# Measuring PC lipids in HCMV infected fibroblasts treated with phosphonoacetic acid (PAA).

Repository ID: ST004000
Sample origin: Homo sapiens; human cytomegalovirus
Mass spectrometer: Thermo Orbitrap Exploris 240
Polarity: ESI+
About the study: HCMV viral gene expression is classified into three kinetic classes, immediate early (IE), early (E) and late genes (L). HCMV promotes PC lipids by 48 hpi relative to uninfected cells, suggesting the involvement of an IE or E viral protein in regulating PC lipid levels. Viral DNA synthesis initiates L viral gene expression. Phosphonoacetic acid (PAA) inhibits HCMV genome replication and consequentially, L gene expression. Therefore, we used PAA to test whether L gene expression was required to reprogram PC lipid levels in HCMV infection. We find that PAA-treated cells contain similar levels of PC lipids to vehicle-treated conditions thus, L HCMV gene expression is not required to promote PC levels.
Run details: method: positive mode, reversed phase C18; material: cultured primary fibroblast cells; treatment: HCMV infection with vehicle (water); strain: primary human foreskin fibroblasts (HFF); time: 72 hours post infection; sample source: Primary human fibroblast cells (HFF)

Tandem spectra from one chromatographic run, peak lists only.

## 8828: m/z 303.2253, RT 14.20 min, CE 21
102.1277 (100), 88.1121 (17), 113.9021 (10), 73.0870 (9)

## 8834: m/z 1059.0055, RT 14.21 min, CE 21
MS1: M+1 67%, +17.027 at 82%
1059.0037 (100), 279.0864 (5), 192.8679 (5), 238.0524 (4), 137.9709 (4), 508.2396 (4), 634.7755 (4), 243.8290 (4)

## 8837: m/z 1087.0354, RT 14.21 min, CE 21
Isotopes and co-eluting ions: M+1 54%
1087.0406 (100), 277.7919 (13), 938.5276 (12), 217.9973 (12), 248.8121 (11), 281.9070 (11), 360.7796 (11), 166.0407 (11)

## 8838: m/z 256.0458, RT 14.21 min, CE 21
256.0462 (100), 194.0093 (60)

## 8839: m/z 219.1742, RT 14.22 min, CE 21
219.1742 (100), 177.0910 (3), 201.9702 (2), 145.8211 (2), 171.9639 (2)

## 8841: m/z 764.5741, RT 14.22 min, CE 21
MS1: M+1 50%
102.1277 (100), 764.5741 (35), 663.4544 (1), 607.3923 (1)

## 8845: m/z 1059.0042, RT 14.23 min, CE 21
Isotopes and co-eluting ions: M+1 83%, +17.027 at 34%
585.7880 (100), 827.7964 (84), 322.2764 (82), 156.1443 (78), 134.8305 (68), 161.8729 (68), 538.4700 (68)

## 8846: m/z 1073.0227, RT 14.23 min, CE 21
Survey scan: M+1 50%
1073.0197 (100), 860.1470 (10), 185.0664 (9), 536.8021 (9), 151.8254 (9), 830.8622 (9)

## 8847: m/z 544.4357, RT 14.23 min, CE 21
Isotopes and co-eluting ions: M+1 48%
158.9638 (100), 227.0831 (95), 154.1586 (86), 235.2939 (64), 128.9760 (58), 76.0303 (58), 344.7547 (56), 85.0559 (52)

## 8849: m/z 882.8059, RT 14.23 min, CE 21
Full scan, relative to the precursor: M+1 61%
369.3517 (100), 882.8077 (24), 733.9010 (15), 611.7838 (14), 667.0667 (13)

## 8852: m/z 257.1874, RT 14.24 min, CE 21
257.1875 (100), 195.0125 (3), 196.0044 (1), 125.1070 (1), 237.0679 (1), 220.2468 (1), 176.8955 (1), 176.0807 (1), 84.0157 (1), 99.9064 (1)

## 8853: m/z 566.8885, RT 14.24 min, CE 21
158.9641 (100), 282.2791 (92), 311.3136 (87), 310.3304 (65), 430.9137 (62), 283.2826 (61), 328.3410 (58), 327.3369 (57), 310.3098 (55), 281.2940 (45), 282.2982 (37), 497.7310 (35), 411.6551 (31), 269.9736 (31), 371.8257 (29), 542.6496 (29)

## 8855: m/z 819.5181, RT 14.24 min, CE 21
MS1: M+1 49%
156.1751 (100), 481.6757 (67), 114.0286 (63), 221.8728 (62), 590.4436 (59)

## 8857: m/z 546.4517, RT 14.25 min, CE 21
156.1381 (100), 187.0177 (44), 117.0612 (42), 284.1164 (41), 149.1903 (40), 111.9452 (40), 88.8606 (38), 105.0131 (35)

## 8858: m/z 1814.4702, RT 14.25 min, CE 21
1033.1708 (100), 1512.2180 (92), 885.6169 (89), 389.7305 (88), 1774.8828 (83), 720.8497 (83), 406.4032 (82), 217.0020 (81), 540.3129 (81), 862.9606 (81), 1572.0000 (79), 885.5081 (79), 306.7466 (79), 1744.5848 (79), 391.0591 (78), 369.6067 (75)

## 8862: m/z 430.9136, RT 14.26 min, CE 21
158.9640 (100), 430.9133 (13), 64.9775 (11), 60.0808 (6), 208.9533 (4), 297.8562 (3), 204.2554 (3), 124.0813 (3), 133.0649 (3)

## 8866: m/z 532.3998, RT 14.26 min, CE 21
142.1227 (100), 105.0117 (33), 173.0263 (29), 261.9586 (28), 203.1797 (25)

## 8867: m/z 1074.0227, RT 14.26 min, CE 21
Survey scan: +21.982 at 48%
1074.0222 (100), 266.7613 (24), 794.9095 (22), 139.0324 (22), 762.7744 (21), 629.3014 (19), 157.1100 (18)

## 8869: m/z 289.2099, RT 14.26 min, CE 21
88.1120 (100), 274.3139 (19), 243.1511 (15), 51.0654 (14), 91.9386 (12)

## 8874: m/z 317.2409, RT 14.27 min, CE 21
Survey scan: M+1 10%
102.1277 (100), 299.1615 (12), 262.0763 (10), 273.1760 (10), 115.9235 (9), 214.0221 (9)

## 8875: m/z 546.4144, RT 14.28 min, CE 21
156.1379 (100), 260.0800 (53), 71.0091 (43), 438.2377 (43), 359.2570 (42), 81.1008 (40), 73.8968 (39)

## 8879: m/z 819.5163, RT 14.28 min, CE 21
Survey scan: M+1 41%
413.2673 (100), 192.1425 (88), 625.0214 (79), 192.7766 (76), 491.8545 (75), 303.6889 (72), 434.4728 (71), 605.3486 (70), 175.8394 (67), 806.1222 (65), 349.2833 (60)

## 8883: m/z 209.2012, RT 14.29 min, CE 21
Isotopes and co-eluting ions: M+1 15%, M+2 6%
209.2011 (100), 149.0233 (4), 167.0340 (1)

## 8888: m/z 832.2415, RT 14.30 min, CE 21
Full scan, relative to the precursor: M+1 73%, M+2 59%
832.2382 (100), 355.0702 (67), 369.3518 (36), 299.0617 (16), 221.0842 (13), 359.0283 (12), 149.0449 (8), 281.0526 (8), 239.0952 (7), 103.0760 (7), 170.1901 (7), 341.0196 (7), 236.9224 (6), 297.1409 (6), 625.0370 (6), 233.9581 (5)

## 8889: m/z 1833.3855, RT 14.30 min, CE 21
1767.1368 (100), 1216.6055 (79), 669.3542 (78), 1685.7770 (74), 1731.6359 (73), 1352.9429 (72), 1213.1193 (69), 197.2510 (66), 256.2509 (65), 190.9705 (64), 629.2067 (64), 385.6251 (64), 1643.6583 (64), 1180.3730 (63), 868.4487 (63), 316.5584 (61), 1142.5724 (59), 251.9919 (58)

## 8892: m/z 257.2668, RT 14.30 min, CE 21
257.2669 (100), 195.0125 (3), 194.0095 (2), 196.0054 (1), 128.9152 (1), 97.1175 (1), 186.8692 (1), 74.8937 (1), 116.0276 (1)

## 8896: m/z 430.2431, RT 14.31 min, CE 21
158.9640 (100), 430.2428 (69), 60.0809 (12), 64.9775 (9), 98.9843 (9), 52.9024 (5), 258.0103 (5), 179.9547 (4), 201.9266 (4), 360.0277 (4), 80.0606 (4), 108.9627 (4)

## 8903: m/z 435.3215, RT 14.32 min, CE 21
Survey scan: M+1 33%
435.3254 (100), 70.9443 (33), 297.0883 (28), 276.2007 (28), 248.9617 (27), 292.1952 (27), 240.9603 (27), 78.0203 (27), 89.0058 (24), 197.1518 (23)

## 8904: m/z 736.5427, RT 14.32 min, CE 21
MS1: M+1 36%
736.5430 (100), 607.3910 (18), 663.4556 (15), 551.3273 (9), 484.2118 (4), 495.2643 (4), 203.1135 (3), 197.8262 (3)

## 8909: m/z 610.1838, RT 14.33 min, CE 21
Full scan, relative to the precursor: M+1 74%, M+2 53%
610.1828 (100), 355.0701 (92), 537.5356 (27), 233.9370 (12), 102.1278 (12), 303.7930 (12), 107.9137 (11), 277.1700 (11), 69.9070 (11), 285.0094 (10), 548.9208 (10), 391.3062 (10), 395.4612 (9)

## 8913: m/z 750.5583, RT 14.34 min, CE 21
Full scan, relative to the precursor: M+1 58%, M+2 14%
88.1120 (100), 750.5580 (54), 607.3915 (1), 551.3290 (1), 663.4543 (1)

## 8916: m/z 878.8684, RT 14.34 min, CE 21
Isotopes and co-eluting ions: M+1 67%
203.0858 (100), 102.1278 (61), 198.1858 (22), 336.1983 (20), 703.2171 (20), 605.5424 (19), 290.2010 (18), 118.9753 (17)

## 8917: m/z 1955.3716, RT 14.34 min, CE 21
1158.4845 (100), 1594.8229 (82), 247.8368 (76), 641.3969 (76), 427.2515 (75), 666.5272 (73), 526.7733 (73), 333.2018 (68), 346.6451 (67)

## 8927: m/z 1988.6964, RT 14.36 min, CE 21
362.5455 (100), 1616.3680 (93), 1582.0786 (89), 206.0133 (81), 245.2967 (81), 1485.7358 (77), 307.4477 (74), 241.9449 (72), 189.4665 (71)

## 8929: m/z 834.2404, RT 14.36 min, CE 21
834.2386 (100), 172.1699 (25), 355.0703 (24), 747.4904 (18), 356.0703 (17), 299.0618 (13), 357.0671 (11), 616.1641 (9), 170.1907 (8), 256.9166 (7), 383.0553 (7), 118.8731 (7)

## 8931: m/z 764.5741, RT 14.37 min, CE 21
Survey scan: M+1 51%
102.1277 (100), 764.5740 (38), 607.3912 (1), 663.4539 (1)

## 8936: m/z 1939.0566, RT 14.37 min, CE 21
1851.2793 (100), 1917.2596 (83), 1923.3613 (68), 1916.7190 (66), 1544.0649 (63), 1920.2516 (54), 1340.8997 (53), 383.9532 (51), 933.8770 (51), 292.2711 (48), 1151.5776 (44), 278.0426 (44)

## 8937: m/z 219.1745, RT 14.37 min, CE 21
219.1743 (100), 103.9327 (2), 177.0908 (2), 88.9855 (1)

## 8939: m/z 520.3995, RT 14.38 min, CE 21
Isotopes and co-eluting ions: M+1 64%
64.9774 (100), 500.2179 (93), 219.8242 (89), 177.8183 (84), 112.1395 (81), 151.9714 (79), 220.7937 (77)

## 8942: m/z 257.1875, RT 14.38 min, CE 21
257.1876 (100), 195.0128 (4), 191.0747 (1), 67.0740 (1)

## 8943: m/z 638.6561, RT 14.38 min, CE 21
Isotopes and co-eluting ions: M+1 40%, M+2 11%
102.1278 (100), 103.1310 (22), 538.5380 (20), 134.8540 (13), 510.2918 (13), 114.9234 (13), 211.9301 (12), 625.0575 (12), 306.8733 (12), 243.9871 (11), 423.5067 (11)

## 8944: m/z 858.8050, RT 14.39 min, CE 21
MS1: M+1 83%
369.3519 (100), 858.8033 (19), 660.8323 (7), 396.9069 (7), 665.8213 (6), 720.5956 (6), 576.1601 (6), 695.2441 (6), 836.9197 (6), 246.9373 (5), 100.8549 (5), 113.9680 (5), 622.9244 (5)

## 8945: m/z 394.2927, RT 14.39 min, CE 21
149.0231 (100), 209.1168 (95), 195.1225 (61), 151.0283 (56), 150.0275 (56), 189.8468 (48), 143.8333 (40), 81.0354 (38)

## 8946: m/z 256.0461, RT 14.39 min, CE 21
256.0459 (100), 194.0092 (66), 125.1072 (8)

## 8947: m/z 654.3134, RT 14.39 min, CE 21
88.1120 (100), 218.2198 (16), 119.3010 (15), 210.6124 (14), 89.8358 (13), 264.6312 (13), 72.2406 (13), 88.3775 (13), 89.3515 (12)

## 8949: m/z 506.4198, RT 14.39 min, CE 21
102.1277 (100), 116.1071 (97), 116.9764 (83), 88.1122 (74), 361.0098 (73), 438.6848 (66)

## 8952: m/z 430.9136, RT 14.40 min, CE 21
158.9640 (100), 430.9167 (18), 64.9774 (12), 60.0809 (8), 320.9189 (4), 96.1119 (4), 153.9495 (4), 98.9842 (4), 399.3829 (3), 182.1098 (3), 160.8760 (3)

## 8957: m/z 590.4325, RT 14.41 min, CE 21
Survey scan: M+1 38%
102.1277 (100), 590.4291 (23), 173.9490 (19), 79.0162 (18), 70.9388 (15), 307.8174 (15)

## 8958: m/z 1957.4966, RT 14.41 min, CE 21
1164.4885 (100), 1611.3693 (82), 1748.0795 (77), 249.0348 (73), 613.6677 (72), 432.2685 (72), 150.1305 (70), 1303.8036 (67), 151.4637 (64), 676.7601 (61)

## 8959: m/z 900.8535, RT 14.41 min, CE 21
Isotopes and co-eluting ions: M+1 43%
748.7619 (100), 191.5381 (85), 221.4528 (81), 127.0904 (80), 433.1378 (79)

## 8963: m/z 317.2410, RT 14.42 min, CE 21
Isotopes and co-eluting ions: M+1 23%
102.1277 (100), 137.9687 (9), 51.0004 (8), 92.9315 (8), 87.8739 (8)

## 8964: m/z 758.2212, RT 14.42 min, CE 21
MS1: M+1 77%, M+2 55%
758.2211 (100), 299.0613 (33), 415.0371 (20), 281.0518 (20), 503.1064 (17), 359.0278 (16), 429.0876 (15), 355.0708 (15), 239.0951 (11), 149.0449 (10), 341.0183 (9), 225.0430 (7), 184.0736 (6), 221.0847 (4), 285.0082 (3), 333.9671 (3), 473.2536 (3), 252.7863 (3)

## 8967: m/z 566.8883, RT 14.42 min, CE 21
158.9640 (100), 311.3143 (74), 430.9120 (61), 283.2824 (54), 310.3108 (54), 299.3048 (51), 328.3413 (47), 300.3085 (44), 281.2952 (42), 327.3361 (41), 282.2799 (36), 282.2979 (32), 335.1096 (28), 402.9040 (27), 328.2679 (26), 68.0147 (24), 136.9557 (23), 243.7763 (22)

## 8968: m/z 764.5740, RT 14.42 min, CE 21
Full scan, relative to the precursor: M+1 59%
102.1277 (100), 103.1311 (26), 227.8088 (13), 429.7120 (13), 97.8622 (12), 140.9428 (12)

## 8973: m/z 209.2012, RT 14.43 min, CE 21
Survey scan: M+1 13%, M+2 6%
209.2011 (100), 149.0233 (5), 167.0338 (1)

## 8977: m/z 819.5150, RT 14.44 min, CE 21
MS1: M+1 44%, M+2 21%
156.1752 (100), 400.8398 (75), 589.5685 (61), 481.4540 (61)

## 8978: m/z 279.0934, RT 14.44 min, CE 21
149.0232 (100), 167.0338 (39), 279.0930 (17), 57.0699 (7), 71.0855 (7)

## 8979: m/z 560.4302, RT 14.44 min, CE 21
158.9642 (100), 170.1542 (95), 235.9037 (40), 94.9791 (39), 518.4484 (39), 214.2499 (38), 60.0726 (38), 421.0578 (35)

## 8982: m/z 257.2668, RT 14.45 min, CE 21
257.2668 (100), 195.0128 (2), 196.0053 (2), 227.0696 (1), 82.1124 (1), 157.1566 (1), 98.0374 (1)

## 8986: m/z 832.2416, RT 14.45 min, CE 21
832.2390 (100), 355.0698 (53), 299.0614 (14), 359.0296 (11), 221.0845 (10), 429.0881 (10), 170.1903 (8), 281.0515 (7), 785.3701 (6), 500.5090 (5), 249.7219 (5), 101.8612 (5), 225.0428 (5), 292.8156 (5), 392.0368 (5), 445.2214 (5)

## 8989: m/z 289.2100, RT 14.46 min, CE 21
88.1120 (100), 77.9488 (15), 86.0124 (12)

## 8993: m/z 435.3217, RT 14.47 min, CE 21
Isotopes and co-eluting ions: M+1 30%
435.3270 (100), 91.5054 (23), 327.5663 (22), 126.3700 (21), 164.3620 (21), 51.6992 (19), 65.7554 (18), 125.4618 (17)

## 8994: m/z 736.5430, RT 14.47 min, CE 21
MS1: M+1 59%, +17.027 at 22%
736.5421 (100), 663.4524 (14), 607.3901 (10), 551.3279 (8), 359.7036 (3), 596.5839 (3), 214.1501 (3), 145.1575 (3), 152.9630 (2)

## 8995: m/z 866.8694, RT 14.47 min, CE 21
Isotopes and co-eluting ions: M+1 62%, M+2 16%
102.1277 (100), 189.9937 (5), 94.0933 (5), 491.4500 (5)

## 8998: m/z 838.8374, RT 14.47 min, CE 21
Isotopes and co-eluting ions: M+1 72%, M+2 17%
158.9641 (100), 430.9136 (87), 418.7181 (29), 363.1649 (27)

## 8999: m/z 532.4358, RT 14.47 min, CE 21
142.1226 (100), 216.2520 (23), 107.9342 (22), 234.9536 (20), 264.9815 (20), 323.7769 (19)

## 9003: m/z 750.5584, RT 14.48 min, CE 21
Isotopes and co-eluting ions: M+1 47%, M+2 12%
88.1120 (100), 750.5585 (58), 663.4525 (1), 607.3895 (1)

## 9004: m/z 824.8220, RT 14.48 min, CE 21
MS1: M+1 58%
751.5301 (100), 143.0371 (99), 142.9075 (98), 801.9767 (92), 89.9251 (91), 693.2711 (89), 89.1111 (87), 280.8785 (85), 431.0405 (81)

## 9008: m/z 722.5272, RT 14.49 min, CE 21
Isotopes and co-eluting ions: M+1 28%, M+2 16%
722.5266 (100), 663.4531 (28), 607.3915 (27), 551.3273 (23), 495.2662 (10), 344.8066 (3), 511.2369 (3), 384.1192 (2), 285.6845 (2)

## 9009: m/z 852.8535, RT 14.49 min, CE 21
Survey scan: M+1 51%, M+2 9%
579.5340 (100), 211.8344 (97), 564.2903 (96), 733.9659 (94), 144.9220 (93), 504.0791 (88), 776.5901 (88), 413.6867 (87), 786.3264 (85), 125.1570 (83), 258.1804 (82), 182.1424 (80), 513.9066 (79)

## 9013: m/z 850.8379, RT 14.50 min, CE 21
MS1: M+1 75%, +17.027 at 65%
850.8357 (100), 170.1540 (41), 207.2572 (37), 107.9921 (37), 625.4537 (36), 443.8323 (33), 577.5159 (31), 827.0338 (31), 640.6626 (28)

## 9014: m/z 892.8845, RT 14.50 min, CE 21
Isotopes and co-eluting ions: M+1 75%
102.1277 (100), 892.8909 (9), 128.1078 (3), 114.0427 (3), 273.0598 (3), 210.0163 (3), 405.3440 (3), 201.9591 (3)

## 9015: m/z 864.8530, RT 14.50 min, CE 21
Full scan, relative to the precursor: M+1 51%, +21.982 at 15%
321.7887 (100), 163.9929 (95), 128.0958 (90)

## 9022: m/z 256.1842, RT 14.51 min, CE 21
256.1840 (100), 194.0093 (5), 125.1074 (1), 88.0756 (1)
